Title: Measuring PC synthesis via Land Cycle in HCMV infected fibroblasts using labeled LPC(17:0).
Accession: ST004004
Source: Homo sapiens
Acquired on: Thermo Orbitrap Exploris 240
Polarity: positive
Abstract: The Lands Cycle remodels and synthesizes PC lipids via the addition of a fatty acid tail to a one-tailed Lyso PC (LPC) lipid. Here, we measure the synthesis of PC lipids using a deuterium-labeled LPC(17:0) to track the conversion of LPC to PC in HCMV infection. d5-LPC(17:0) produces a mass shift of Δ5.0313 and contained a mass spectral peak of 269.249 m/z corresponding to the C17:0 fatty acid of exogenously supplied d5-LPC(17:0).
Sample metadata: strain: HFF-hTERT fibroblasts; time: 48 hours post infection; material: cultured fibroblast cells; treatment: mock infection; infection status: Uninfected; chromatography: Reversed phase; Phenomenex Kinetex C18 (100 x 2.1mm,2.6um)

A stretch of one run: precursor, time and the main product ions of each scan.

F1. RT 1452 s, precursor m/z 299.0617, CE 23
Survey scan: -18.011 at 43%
299.0619 -> 100.0
172.2273 -> 78.3
131.4608 -> 70.7
76.0720 -> 75.3

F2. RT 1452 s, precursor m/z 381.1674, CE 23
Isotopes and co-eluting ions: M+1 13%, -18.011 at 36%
381.1675 -> 100.0
359.2690 -> 7.1
316.1446 -> 7.5
281.0859 -> 5.8
264.8304 -> 7.5
206.2003 -> 6.4
174.0263 -> 6.4
80.1065 -> 6.1

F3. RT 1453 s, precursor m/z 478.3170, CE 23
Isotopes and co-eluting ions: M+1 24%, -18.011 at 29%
390.4443 -> 86.0
361.8820 -> 85.0
324.8078 -> 97.0
277.3212 -> 83.6
272.7142 -> 98.0
251.0961 -> 100.0
224.1369 -> 94.5
148.8468 -> 86.2
109.1182 -> 82.8
107.8994 -> 86.4
73.8956 -> 89.9
64.0860 -> 92.9

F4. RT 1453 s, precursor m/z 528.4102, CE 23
368.3299 -> 72.3
345.8652 -> 64.6
244.9282 -> 64.7
202.0657 -> 100.0

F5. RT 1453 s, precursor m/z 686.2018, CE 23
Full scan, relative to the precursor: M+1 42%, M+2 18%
470.8930 -> 21.5
432.0861 -> 100.0
431.0885 -> 70.6
430.0896 -> 34.8
375.9548 -> 18.7
361.0267 -> 38.4
360.0310 -> 34.4
359.0293 -> 24.5
357.0705 -> 23.8
356.0703 -> 28.8
324.9752 -> 20.2
225.0425 -> 20.9
148.1020 -> 17.8
77.0127 -> 18.3

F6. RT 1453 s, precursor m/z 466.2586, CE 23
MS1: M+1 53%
211.8238 -> 84.3
154.8301 -> 100.0
145.0047 -> 89.3
110.9241 -> 91.0

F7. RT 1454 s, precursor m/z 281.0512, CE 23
281.0523 -> 84.8
202.0891 -> 100.0
143.9906 -> 50.3
68.9398 -> 51.3

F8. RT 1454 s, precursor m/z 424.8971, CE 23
299.2632 -> 99.2
164.1577 -> 100.0
137.9128 -> 92.5
118.0871 -> 95.2
93.0789 -> 93.0

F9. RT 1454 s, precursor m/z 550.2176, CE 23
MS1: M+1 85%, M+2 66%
399.1374 -> 93.4
345.3845 -> 100.0
239.0457 -> 91.2
197.2772 -> 79.7
129.5659 -> 89.9
77.5839 -> 85.3
77.4889 -> 97.0
77.2960 -> 79.0
66.3920 -> 78.7

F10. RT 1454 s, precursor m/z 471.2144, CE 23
471.2131 -> 100.0
463.4521 -> 19.7
379.1613 -> 24.8
282.0335 -> 18.5
279.7552 -> 20.0
239.1971 -> 20.8
85.8747 -> 17.9
70.9269 -> 18.7

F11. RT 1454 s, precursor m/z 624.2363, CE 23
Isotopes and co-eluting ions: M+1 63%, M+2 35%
562.5193 -> 67.1
476.5708 -> 64.6
325.6954 -> 76.0
298.3667 -> 100.0
202.8402 -> 66.9
202.2309 -> 61.8
166.9919 -> 69.1
75.9884 -> 66.6

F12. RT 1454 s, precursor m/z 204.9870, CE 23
204.9870 -> 100.0
193.0819 -> 10.8
88.9783 -> 17.8

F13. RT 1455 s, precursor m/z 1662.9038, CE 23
1618.0453 -> 85.5
1485.6628 -> 93.0
749.6705 -> 90.9
716.0419 -> 86.0
457.0232 -> 100.0
431.6184 -> 76.2

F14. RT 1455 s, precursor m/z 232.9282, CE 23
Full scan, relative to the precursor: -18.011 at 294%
232.9285 -> 100.0
135.1130 -> 61.5
134.9414 -> 88.8
60.9576 -> 68.5

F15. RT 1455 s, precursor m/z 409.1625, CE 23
409.1618 -> 100.0
388.3732 -> 25.5
336.8081 -> 28.5
281.0686 -> 24.6
274.2477 -> 23.2
177.1334 -> 24.8
171.8307 -> 23.0
63.0543 -> 24.1

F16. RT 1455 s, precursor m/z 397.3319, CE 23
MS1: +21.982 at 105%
397.3318 -> 100.0
312.9490 -> 35.3
195.2288 -> 39.0
186.2168 -> 38.8
174.9420 -> 38.5
61.8968 -> 40.7
52.0204 -> 34.1

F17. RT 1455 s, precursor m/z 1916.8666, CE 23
1905.7631 -> 60.1
1329.3065 -> 67.4
1021.2480 -> 55.2
932.3935 -> 67.0
871.1768 -> 60.2
718.0499 -> 56.8
512.0945 -> 56.1
338.0219 -> 66.0
283.4118 -> 56.5
202.0890 -> 100.0
186.7953 -> 62.1
179.9478 -> 57.4
174.7041 -> 61.7
162.8734 -> 55.3

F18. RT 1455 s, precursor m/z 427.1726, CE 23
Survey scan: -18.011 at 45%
427.1724 -> 100.0
308.8686 -> 16.5
304.1679 -> 19.0
262.1742 -> 16.5
225.0377 -> 16.3
195.0388 -> 15.6

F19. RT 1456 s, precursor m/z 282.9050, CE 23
253.7401 -> 62.3
202.0657 -> 100.0
123.8430 -> 52.9
120.0851 -> 50.2

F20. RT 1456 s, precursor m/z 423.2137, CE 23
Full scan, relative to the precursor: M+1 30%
423.2143 -> 100.0
273.4507 -> 7.9
202.0892 -> 15.6
196.5320 -> 7.9
177.3336 -> 7.4
173.7468 -> 8.6
152.2313 -> 7.5
102.9353 -> 8.3
83.3908 -> 7.2
77.3907 -> 7.7
65.6517 -> 7.4
58.6879 -> 9.3
57.1642 -> 9.9

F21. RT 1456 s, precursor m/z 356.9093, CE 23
316.7360 -> 78.0
287.0073 -> 100.0
208.0602 -> 94.7
95.9880 -> 86.8
85.8709 -> 98.8
78.9817 -> 85.0
57.9382 -> 79.5

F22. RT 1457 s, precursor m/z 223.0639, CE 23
223.0640 -> 100.0
204.1211 -> 15.2
148.9465 -> 16.6
145.8322 -> 14.2
103.0821 -> 17.4
76.0301 -> 12.5
51.0608 -> 15.0

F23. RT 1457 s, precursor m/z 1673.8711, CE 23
1236.5729 -> 60.2
899.2130 -> 54.5
493.7140 -> 56.9
347.4261 -> 51.2
281.9467 -> 60.9
202.0891 -> 100.0
158.4551 -> 52.4
151.4782 -> 54.8

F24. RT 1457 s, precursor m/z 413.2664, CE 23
413.2664 -> 100.0
398.8970 -> 26.2
330.1203 -> 25.9
311.1495 -> 26.5
300.8036 -> 26.2
255.9316 -> 25.6
98.8656 -> 24.9
89.8611 -> 24.4
88.9781 -> 29.0
57.9679 -> 22.5

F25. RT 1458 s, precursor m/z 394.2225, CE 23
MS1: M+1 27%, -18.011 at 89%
247.9971 -> 86.5
128.9017 -> 89.0
76.0127 -> 88.1
55.9838 -> 100.0

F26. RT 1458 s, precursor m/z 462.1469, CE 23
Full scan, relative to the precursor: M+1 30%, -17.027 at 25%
316.6517 -> 83.8
196.3252 -> 79.2
119.0949 -> 74.5
98.6354 -> 70.0
90.3969 -> 81.5
73.6255 -> 100.0

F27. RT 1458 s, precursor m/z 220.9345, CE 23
202.0890 -> 37.4
199.2366 -> 18.2
95.9435 -> 15.4
90.9766 -> 100.0

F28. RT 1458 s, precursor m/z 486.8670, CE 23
53.3970 -> 91.0
52.2281 -> 100.0

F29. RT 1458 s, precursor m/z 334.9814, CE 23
205.0236 -> 100.0
136.9767 -> 49.2
129.0026 -> 59.5
124.1112 -> 58.6
81.1014 -> 55.4

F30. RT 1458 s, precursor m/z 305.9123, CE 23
202.0657 -> 100.0
136.5569 -> 51.8
122.5580 -> 54.2
79.0490 -> 52.6
68.6423 -> 50.4
63.6955 -> 47.5
61.7434 -> 45.4
60.2341 -> 54.0
56.5521 -> 63.1
56.2900 -> 53.5
53.7106 -> 61.5
52.3861 -> 47.8
